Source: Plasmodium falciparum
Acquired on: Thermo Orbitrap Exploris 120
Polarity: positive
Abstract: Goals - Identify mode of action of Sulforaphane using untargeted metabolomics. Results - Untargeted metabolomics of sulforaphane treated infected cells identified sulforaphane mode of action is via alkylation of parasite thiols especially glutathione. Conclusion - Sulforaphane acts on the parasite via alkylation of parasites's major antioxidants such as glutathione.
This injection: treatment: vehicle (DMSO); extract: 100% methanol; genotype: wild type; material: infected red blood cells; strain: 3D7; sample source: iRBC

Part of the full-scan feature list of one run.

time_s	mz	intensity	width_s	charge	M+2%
168	671.925	8.1e6	35	-	-
168	648.410	4.9e6	19	-	-
168	652.322	4.1e6	30	-	-
168	711.448	4.0e6	28	-	-
168	632.219	3.7e6	15	-	-
168	636.221	3.2e6	5	-	-
169	808.586	1.3e7	53	-	-
169	636.704	6.7e6	29	-	-
169	650.012	6.0e6	27	-	-
169	739.354	5.2e6	28	-	-
169	781.558	4.8e6	47	-	-
169	690.324	4.4e6	25	-	-
169	660.600	3.6e6	25	-	-
169	628.398	3.5e6	6	-	-
169	846.278	3.4e6	30	-	-
169	618.993	3.3e6	15	-	-
169	933.152	3.2e6	23	-	-
169	783.573	1.2e7	52	-	-
169	763.598	4.8e6	59	-	-
169	749.583	3.6e6	22	-	-
170	784.586	2.3e7	51	-	-
170	644.500	3.8e6	35	-	-
170	640.497	3.5e6	13	-	-
170	711.348	3.5e6	31	-	-
170	739.799	3.3e6	27	-	-
170	846.153	3.2e6	10	-	-
171	730.539	4.9e6	46	-	-
172	660.326	4.5e6	32	-	-
173	676.206	4.4e6	31	-	-
173	680.328	3.8e6	31	-	-
173	664.511	3.5e6	7	-	-
174	734.572	1.1e7	54	-	-
175	758.570	6.7e7	53	1	-
175	732.554	3.2e7	51	-	-
175	782.570	2.5e7	50	-	-
175	757.558	7.7e6	46	-	-
175	640.315	4.2e6	31	-	-
176	746.570	1.4e7	52	-	-
176	785.589	1.0e7	52	-	-
176	809.589	7.3e6	50	-	-
